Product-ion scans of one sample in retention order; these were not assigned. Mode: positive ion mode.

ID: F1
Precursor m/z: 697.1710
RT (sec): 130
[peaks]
#1 (209.019 11.80)
#2 (349.083 6.58)
#3 (365.057 4.68)
#4 (369.032 3.80)
#5 (371.072 100.00)
#6 (372.078 21.08)
$$$$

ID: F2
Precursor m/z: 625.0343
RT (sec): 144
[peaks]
#1 (477.990 4.57)
#2 (540.007 11.68)
#3 (558.017 3.85)
#4 (622.029 100.00)
#5 (623.032 18.64)
$$$$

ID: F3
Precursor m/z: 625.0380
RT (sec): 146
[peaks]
#1 (477.989 4.37)
#2 (540.006 11.90)
#3 (558.016 4.41)
#4 (622.029 100.00)
#5 (623.032 19.65)
$$$$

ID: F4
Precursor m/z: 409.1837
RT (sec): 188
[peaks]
#1 (70.065 4.70)
#2 (129.102 11.50)
#3 (133.061 10.78)
#4 (155.085 7.09)
#5 (169.136 3.64)
#6 (191.142 5.75)
#7 (201.123 5.56)
#8 (226.155 3.74)
#9 (308.201 4.07)
#10 (315.168 4.22)
#11 (324.194 4.46)
#12 (409.183 100.00)
$$$$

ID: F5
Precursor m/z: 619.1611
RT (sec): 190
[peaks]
#1 (289.944 5.84)
#2 (331.956 10.73)
#3 (351.961 8.56)
#4 (393.972 21.78)
#5 (413.977 12.76)
#6 (415.975 11.60)
#7 (455.988 16.64)
#8 (457.984 6.43)
#9 (475.994 18.08)
#10 (477.990 38.40)
#11 (478.984 4.97)
#12 (540.006 100.00)
#13 (541.009 9.12)
#14 (558.017 33.40)
$$$$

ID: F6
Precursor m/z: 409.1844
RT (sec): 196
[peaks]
#1 (120.082 9.22)
#2 (131.085 2.39)
#3 (145.105 3.11)
#4 (175.038 3.70)
#5 (223.093 2.45)
#6 (229.096 2.45)
#7 (409.184 100.00)
$$$$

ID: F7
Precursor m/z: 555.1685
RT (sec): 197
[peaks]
#1 (169.133 2.97)
#2 (187.073 2.65)
#3 (189.014 2.75)
#4 (195.104 2.56)
#5 (231.098 2.65)
#6 (232.103 2.75)
#7 (283.118 2.52)
#8 (295.114 5.78)
#9 (296.117 3.10)
#10 (309.126 3.07)
#11 (338.083 2.72)
#12 (417.136 27.25)
#13 (418.140 2.49)
#14 (555.169 100.00)
$$$$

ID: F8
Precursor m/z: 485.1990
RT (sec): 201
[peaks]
#1 (86.098 3.36)
#2 (129.105 3.66)
#3 (130.052 3.07)
#4 (177.009 2.99)
#5 (201.125 6.40)
#6 (209.079 3.36)
#7 (267.123 3.14)
#8 (333.078 8.58)
#9 (335.093 48.17)
#10 (336.100 6.58)
#11 (467.188 5.32)
#12 (468.200 3.22)
#13 (485.201 100.00)
$$$$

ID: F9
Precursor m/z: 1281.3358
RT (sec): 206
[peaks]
#1 (317.067 100.00)
#2 (318.070 17.14)
#3 (479.119 98.44)
#4 (480.122 23.85)
#5 (481.123 6.62)
#6 (641.171 14.15)
#7 (663.152 5.94)
$$$$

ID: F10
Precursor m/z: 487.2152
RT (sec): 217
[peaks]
#1 (70.064 1.44)
#2 (97.030 1.56)
#3 (140.073 1.65)
#4 (155.067 1.61)
#5 (181.086 1.54)
#6 (219.015 1.79)
#7 (285.127 1.40)
#8 (333.081 15.88)
#9 (334.082 3.46)
#10 (335.093 17.52)
#11 (336.096 2.61)
#12 (337.101 1.44)
#13 (485.194 6.47)
#14 (487.215 100.00)
$$$$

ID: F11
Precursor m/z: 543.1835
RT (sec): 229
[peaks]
#1 (120.083 4.38)
#2 (123.043 2.88)
#3 (137.060 5.16)
#4 (189.128 3.40)
#5 (191.144 5.16)
#6 (197.077 5.33)
#7 (209.078 4.12)
#8 (219.067 3.40)
#9 (219.104 7.39)
#10 (229.155 6.54)
#11 (285.131 3.50)
#12 (381.133 6.24)
#13 (541.216 3.30)
#14 (543.184 100.00)
$$$$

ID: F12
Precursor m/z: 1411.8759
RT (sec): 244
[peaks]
#1 (271.061 100.00)
#2 (272.064 17.54)
#3 (273.067 3.10)
#4 (433.114 10.93)
#5 (565.156 69.92)
#6 (566.159 19.51)
#7 (567.162 4.30)
$$$$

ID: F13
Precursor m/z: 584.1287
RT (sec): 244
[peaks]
#1 (201.009 7.26)
#2 (271.061 100.00)
#3 (272.064 25.12)
#4 (293.044 4.85)
#5 (309.009 12.02)
#6 (317.085 13.51)
#7 (327.017 16.99)
#8 (345.029 17.91)
#9 (363.040 12.15)
#10 (399.037 4.63)
#11 (471.063 12.62)
#12 (475.986 4.61)
#13 (489.070 7.71)
#14 (558.016 19.14)
$$$$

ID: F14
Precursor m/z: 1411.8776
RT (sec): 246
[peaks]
#1 (271.061 100.00)
#2 (272.064 15.44)
#3 (273.065 3.19)
#4 (433.114 5.61)
#5 (565.156 56.88)
#6 (566.158 13.76)
#7 (567.162 4.69)
$$$$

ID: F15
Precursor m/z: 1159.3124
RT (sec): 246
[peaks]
#1 (271.061 62.26)
#2 (272.064 9.71)
#3 (301.071 100.00)
#4 (302.075 16.15)
#5 (433.113 4.56)
#6 (463.125 5.98)
#7 (565.155 14.59)
#8 (566.159 3.95)
#9 (595.166 25.56)
#10 (596.168 7.71)
$$$$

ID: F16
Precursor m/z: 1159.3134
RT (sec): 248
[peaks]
#1 (271.060 50.54)
#2 (272.062 7.67)
#3 (301.071 100.00)
#4 (302.075 16.89)
#5 (463.122 5.05)
#6 (565.155 17.42)
#7 (566.162 3.16)
#8 (595.166 29.57)
#9 (596.170 5.56)
$$$$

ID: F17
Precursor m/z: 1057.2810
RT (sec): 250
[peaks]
#1 (301.072 100.00)
#2 (302.074 17.04)
#3 (463.124 8.22)
#4 (595.166 18.49)
#5 (596.169 4.83)
$$$$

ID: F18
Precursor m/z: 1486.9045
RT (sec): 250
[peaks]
#1 (271.062 4.21)
#2 (301.072 100.00)
#3 (302.074 21.39)
#4 (463.127 7.78)
#5 (595.166 68.02)
#6 (596.173 22.02)
#7 (597.171 3.31)
#8 (617.147 11.00)
#9 (618.148 6.08)
#10 (651.150 4.89)
#11 (673.140 8.94)
$$$$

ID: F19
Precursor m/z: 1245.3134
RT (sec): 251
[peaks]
#1 (271.061 52.15)
#2 (272.064 7.73)
#3 (301.071 100.00)
#4 (302.075 18.09)
#5 (463.124 6.95)
#6 (519.113 5.75)
#7 (595.165 27.91)
#8 (596.169 6.57)
#9 (651.156 17.55)
#10 (652.160 5.25)
$$$$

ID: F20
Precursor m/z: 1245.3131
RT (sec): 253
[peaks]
#1 (271.060 62.79)
#2 (272.062 9.03)
#3 (301.072 100.00)
#4 (302.073 14.53)
#5 (303.078 3.13)
#6 (463.118 7.09)
#7 (519.114 5.51)
#8 (595.164 26.68)
#9 (596.170 8.23)
#10 (651.159 15.31)
#11 (652.154 3.81)
$$$$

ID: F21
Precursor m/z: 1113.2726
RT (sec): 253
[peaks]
#1 (271.061 100.00)
#2 (272.065 23.07)
#3 (301.071 31.37)
#4 (302.077 6.98)
#5 (463.123 11.17)
#6 (519.113 8.60)
#7 (651.155 15.87)
#8 (652.163 4.89)
$$$$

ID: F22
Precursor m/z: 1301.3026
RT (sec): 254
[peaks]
#1 (271.061 100.00)
#2 (272.064 16.44)
#3 (519.114 8.80)
#4 (651.156 22.57)
#5 (652.159 7.26)
$$$$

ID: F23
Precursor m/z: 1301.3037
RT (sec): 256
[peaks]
#1 (271.061 100.00)
#2 (272.064 19.54)
#3 (519.112 9.84)
#4 (651.155 22.66)
#5 (652.161 8.55)
$$$$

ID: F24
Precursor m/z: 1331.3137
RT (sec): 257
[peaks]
#1 (271.061 91.70)
#2 (272.065 15.15)
#3 (301.071 66.70)
#4 (302.075 11.46)
#5 (519.113 9.96)
#6 (520.123 3.16)
#7 (549.121 5.53)
#8 (651.155 100.00)
#9 (652.160 31.27)
#10 (653.162 8.95)
#11 (673.137 6.84)
#12 (681.167 28.61)
#13 (682.166 9.75)
$$$$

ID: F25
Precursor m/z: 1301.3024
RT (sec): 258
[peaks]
#1 (271.061 100.00)
#2 (272.064 16.70)
#3 (519.113 13.35)
#4 (520.118 3.87)
#5 (651.156 97.75)
#6 (652.159 32.54)
#7 (653.161 7.46)
$$$$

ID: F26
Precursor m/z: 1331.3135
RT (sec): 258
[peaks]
#1 (271.061 97.41)
#2 (272.064 17.44)
#3 (301.071 22.19)
#4 (302.074 4.00)
#5 (519.113 14.72)
#6 (520.117 3.78)
#7 (651.155 100.00)
#8 (652.159 33.18)
#9 (653.161 9.20)
#10 (673.137 3.24)
#11 (681.166 6.68)
$$$$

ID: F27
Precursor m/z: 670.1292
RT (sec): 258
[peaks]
#1 (271.061 100.00)
#2 (272.064 24.30)
#3 (293.043 69.82)
#4 (294.045 8.44)
#5 (309.006 6.02)
#6 (327.016 6.50)
#7 (345.030 11.86)
#8 (359.093 4.81)
#9 (363.037 5.74)
#10 (403.081 5.47)
#11 (519.107 5.43)
#12 (587.136 15.80)
#13 (603.102 8.06)
#14 (629.147 10.86)
$$$$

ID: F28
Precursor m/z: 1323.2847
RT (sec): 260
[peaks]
#1 (271.058 13.28)
#2 (293.042 7.06)
#3 (301.072 4.60)
#4 (651.150 8.35)
#5 (673.137 100.00)
#6 (674.139 25.63)
#7 (675.144 6.49)
#8 (681.159 3.74)
$$$$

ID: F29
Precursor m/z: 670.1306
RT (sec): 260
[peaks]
#1 (271.060 41.77)
#2 (272.062 8.29)
#3 (293.043 100.00)
#4 (294.047 19.47)
#5 (317.084 14.73)
#6 (341.085 9.08)
#7 (403.084 8.10)
#8 (497.101 8.00)
#9 (587.141 24.89)
#10 (588.147 6.73)
#11 (622.033 7.42)
#12 (629.145 11.91)
#13 (630.151 11.42)
#14 (655.117 8.49)
$$$$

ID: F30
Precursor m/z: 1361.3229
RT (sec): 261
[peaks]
#1 (301.071 100.00)
#2 (302.075 18.15)
#3 (549.124 10.75)
#4 (595.166 3.07)
#5 (681.167 93.46)
#6 (682.170 32.42)
#7 (683.173 7.68)
$$$$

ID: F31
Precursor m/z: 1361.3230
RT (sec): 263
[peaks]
#1 (301.071 100.00)
#2 (302.075 17.25)
#3 (549.124 10.94)
#4 (550.127 3.93)
#5 (681.166 96.83)
#6 (682.170 33.37)
#7 (683.172 8.26)
$$$$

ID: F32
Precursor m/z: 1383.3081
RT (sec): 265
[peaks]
#1 (301.072 6.72)
#2 (323.055 4.16)
#3 (617.148 4.21)
#4 (659.153 3.54)
#5 (681.162 12.67)
#6 (682.175 3.12)
#7 (703.147 100.00)
#8 (704.155 39.55)
#9 (705.153 12.84)
#10 (725.140 4.07)
$$$$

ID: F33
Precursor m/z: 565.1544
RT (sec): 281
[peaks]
#1 (123.040 4.16)
#2 (137.061 3.14)
#3 (139.005 3.61)
#4 (147.043 13.27)
#5 (148.045 4.12)
#6 (153.095 3.46)
#7 (197.049 3.46)
#8 (209.079 3.39)
#9 (211.098 3.46)
#10 (265.104 4.01)
#11 (271.061 100.00)
#12 (272.061 19.98)
#13 (295.111 6.67)
#14 (323.148 3.94)
$$$$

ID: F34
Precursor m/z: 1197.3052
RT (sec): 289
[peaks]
#1 (147.044 6.00)
#2 (475.121 14.07)
#3 (476.125 3.50)
#4 (581.126 9.21)
#5 (582.131 3.53)
#6 (639.168 100.00)
#7 (640.172 34.50)
#8 (641.175 8.31)
$$$$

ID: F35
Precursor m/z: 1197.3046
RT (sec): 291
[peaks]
#1 (147.044 5.70)
#2 (475.122 16.39)
#3 (476.128 3.28)
#4 (581.127 9.48)
#5 (639.168 100.00)
#6 (640.173 31.45)
#7 (641.175 7.69)
$$$$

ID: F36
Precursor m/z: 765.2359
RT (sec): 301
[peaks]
#1 (157.017 3.44)
#2 (209.078 6.15)
#3 (311.150 3.82)
#4 (317.083 20.40)
#5 (318.089 6.76)
#6 (319.094 3.34)
#7 (357.149 3.86)
#8 (453.136 6.95)
#9 (463.121 3.34)
#10 (471.141 17.69)
#11 (472.142 4.65)
#12 (473.137 3.22)
#13 (747.228 3.54)
#14 (765.235 100.00)
$$$$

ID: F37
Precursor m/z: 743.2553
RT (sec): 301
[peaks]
#1 (153.019 100.00)
#2 (154.023 6.66)
#3 (281.118 35.01)
#4 (282.119 4.95)
#5 (297.150 19.58)
#6 (298.152 6.28)
#7 (303.048 8.39)
#8 (323.128 5.78)
#9 (355.081 10.22)
#10 (431.150 15.41)
#11 (432.154 5.21)
#12 (449.160 76.22)
#13 (450.165 21.36)
#14 (451.168 3.56)
$$$$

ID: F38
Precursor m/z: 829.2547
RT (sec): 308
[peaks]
#1 (153.018 100.00)
#2 (154.022 9.38)
#3 (281.118 24.49)
#4 (282.123 7.06)
#5 (297.150 18.44)
#6 (298.152 3.81)
#7 (303.053 3.80)
#8 (323.129 5.57)
#9 (355.082 9.47)
#10 (356.087 3.25)
#11 (431.149 17.37)
#12 (432.150 5.87)
#13 (449.161 42.65)
#14 (450.163 14.36)
$$$$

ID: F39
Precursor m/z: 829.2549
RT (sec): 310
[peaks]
#1 (153.018 100.00)
#2 (154.021 5.40)
#3 (209.077 4.82)
#4 (231.048 4.33)
#5 (281.118 24.23)
#6 (282.124 5.55)
#7 (297.147 11.60)
#8 (355.078 5.49)
#9 (356.083 4.49)
#10 (357.094 6.13)
#11 (431.150 19.90)
#12 (432.153 5.16)
#13 (449.160 29.83)
#14 (450.165 12.55)
$$$$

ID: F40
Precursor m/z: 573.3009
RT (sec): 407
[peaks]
#1 (98.985 4.56)
#2 (123.042 6.40)
#3 (137.057 6.65)
#4 (155.011 13.50)
#5 (181.087 5.06)
#6 (197.080 4.85)
#7 (221.116 3.28)
#8 (237.115 6.23)
#9 (239.238 4.09)
#10 (295.123 3.80)
#11 (311.150 4.99)
#12 (313.275 100.00)
#13 (314.278 21.89)
#14 (323.149 4.45)
$$$$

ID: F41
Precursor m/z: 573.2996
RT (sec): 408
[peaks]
#1 (121.063 10.98)
#2 (123.042 38.99)
#3 (137.058 18.03)
#4 (155.014 13.04)
#5 (173.019 9.91)
#6 (181.083 15.44)
#7 (197.076 14.04)
#8 (237.110 25.29)
#9 (253.109 8.51)
#10 (255.121 13.98)
#11 (267.122 11.91)
#12 (283.118 9.58)
#13 (313.274 100.00)
#14 (314.281 30.54)
$$$$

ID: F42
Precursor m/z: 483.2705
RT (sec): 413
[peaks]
#1 (83.088 8.76)
#2 (97.102 12.77)
#3 (111.119 5.95)
#4 (155.011 5.73)
#5 (237.108 3.88)
#6 (311.259 100.00)
#7 (312.261 20.41)
#8 (313.264 4.04)
$$$$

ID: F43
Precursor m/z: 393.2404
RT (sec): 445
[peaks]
#1 (95.087 13.24)
#2 (96.091 4.86)
#3 (97.066 4.97)
#4 (98.986 33.81)
#5 (109.104 8.28)
#6 (123.080 5.71)
#7 (123.117 8.45)
#8 (139.004 4.80)
#9 (155.011 100.00)
#10 (165.091 5.03)
#11 (177.090 6.17)
#12 (207.099 5.83)
#13 (223.094 7.20)
#14 (391.246 6.05)
$$$$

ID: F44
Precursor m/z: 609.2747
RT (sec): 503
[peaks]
#1 (123.043 13.11)
#2 (137.057 8.44)
#3 (209.079 13.87)
#4 (237.109 12.96)
#5 (251.126 11.40)
#6 (267.124 8.82)
#7 (323.144 13.57)
#8 (531.240 9.20)
#9 (550.255 10.07)
#10 (559.243 9.50)
#11 (591.263 24.89)
#12 (592.262 12.73)
#13 (607.259 9.16)
#14 (609.270 100.00)
$$$$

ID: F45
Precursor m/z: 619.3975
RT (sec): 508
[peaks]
#1 (289.944 6.41)
#2 (331.955 10.88)
#3 (351.960 7.28)
#4 (393.972 18.90)
#5 (413.978 9.71)
#6 (415.972 11.10)
#7 (455.986 15.94)
#8 (457.981 4.53)
#9 (475.995 19.67)
#10 (477.990 28.61)
#11 (521.420 4.77)
#12 (540.006 100.00)
#13 (541.008 7.68)
#14 (558.016 28.93)
$$$$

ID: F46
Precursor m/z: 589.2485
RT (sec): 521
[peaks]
#1 (123.042 15.62)
#2 (179.108 11.48)
#3 (193.084 10.99)
#4 (197.079 13.75)
#5 (237.113 12.70)
#6 (271.114 11.65)
#7 (329.159 10.89)
#8 (460.231 10.63)
#9 (461.234 10.53)
#10 (529.224 14.31)
#11 (533.255 100.00)
#12 (534.260 14.50)
#13 (558.018 11.51)
#14 (589.245 91.26)
$$$$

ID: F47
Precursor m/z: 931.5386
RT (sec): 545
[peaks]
#1 (123.042 2.43)
#2 (137.056 2.42)
#3 (195.100 1.54)
#4 (197.079 1.97)
#5 (223.095 2.01)
#6 (253.106 1.30)
#7 (265.143 1.56)
#8 (271.114 2.09)
#9 (427.199 1.37)
#10 (455.227 1.83)
#11 (653.318 4.65)
#12 (654.310 2.51)
#13 (681.347 3.30)
#14 (931.538 100.00)
$$$$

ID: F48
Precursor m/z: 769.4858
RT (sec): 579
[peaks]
#1 (123.042 2.24)
#2 (137.058 1.50)
#3 (181.084 2.03)
#4 (195.100 1.39)
#5 (209.081 2.32)
#6 (223.095 1.83)
#7 (267.121 1.47)
#8 (307.226 2.04)
#9 (381.188 1.63)
#10 (491.261 17.19)
#11 (492.265 3.88)
#12 (519.294 7.60)
#13 (520.298 1.75)
#14 (769.485 100.00)
$$$$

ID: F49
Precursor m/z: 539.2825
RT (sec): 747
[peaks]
#1 (123.043 45.58)
#2 (137.057 25.12)
#3 (181.086 21.73)
#4 (193.083 32.28)
#5 (195.099 33.01)
#6 (209.079 23.85)
#7 (237.111 42.90)
#8 (251.125 21.55)
#9 (282.280 100.00)
#10 (283.279 23.79)
#11 (295.115 22.57)
#12 (295.153 44.04)
#13 (299.307 27.86)
#14 (537.260 39.79)
$$$$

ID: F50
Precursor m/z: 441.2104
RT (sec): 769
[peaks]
#1 (123.042 100.00)
#2 (137.058 43.07)
#3 (177.090 27.08)
#4 (179.068 40.72)
#5 (181.083 45.87)
#6 (193.086 30.30)
#7 (195.099 32.30)
#8 (197.079 32.84)
#9 (209.079 44.78)
#10 (235.133 22.79)
#11 (237.111 56.45)
#12 (255.121 23.62)
#13 (267.119 30.15)
#14 (295.152 30.05)
$$$$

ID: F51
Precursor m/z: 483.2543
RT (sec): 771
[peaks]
#1 (121.064 34.91)
#2 (123.042 100.00)
#3 (137.058 43.80)
#4 (179.067 33.35)
#5 (179.105 28.98)
#6 (181.083 41.58)
#7 (195.099 46.68)
#8 (209.079 34.40)
#9 (223.094 40.60)
#10 (235.132 33.23)
#11 (237.111 75.59)
#12 (251.125 38.65)
#13 (253.107 28.32)
#14 (295.153 35.38)
$$$$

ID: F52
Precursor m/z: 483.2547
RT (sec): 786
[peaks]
#1 (123.042 100.00)
#2 (137.057 47.05)
#3 (179.069 37.87)
#4 (181.084 56.93)
#5 (193.085 37.30)
#6 (195.099 57.37)
#7 (197.079 43.41)
#8 (209.081 65.62)
#9 (223.095 59.18)
#10 (235.130 46.44)
#11 (237.109 75.59)
#12 (277.143 40.89)
#13 (295.153 36.82)
#14 (481.275 56.30)
$$$$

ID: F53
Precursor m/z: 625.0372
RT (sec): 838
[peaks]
#1 (477.990 4.70)
#2 (540.006 11.54)
#3 (558.016 3.81)
#4 (622.029 100.00)
#5 (623.031 18.48)
$$$$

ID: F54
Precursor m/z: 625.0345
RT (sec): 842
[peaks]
#1 (477.988 4.15)
#2 (540.004 11.57)
#3 (558.014 3.71)
#4 (622.026 100.00)
#5 (623.029 18.73)
$$$$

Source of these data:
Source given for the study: food metagenome
MS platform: maXis
This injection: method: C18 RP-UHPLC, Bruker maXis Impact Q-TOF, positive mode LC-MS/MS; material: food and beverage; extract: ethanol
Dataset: Global Foodomics dataset 3500
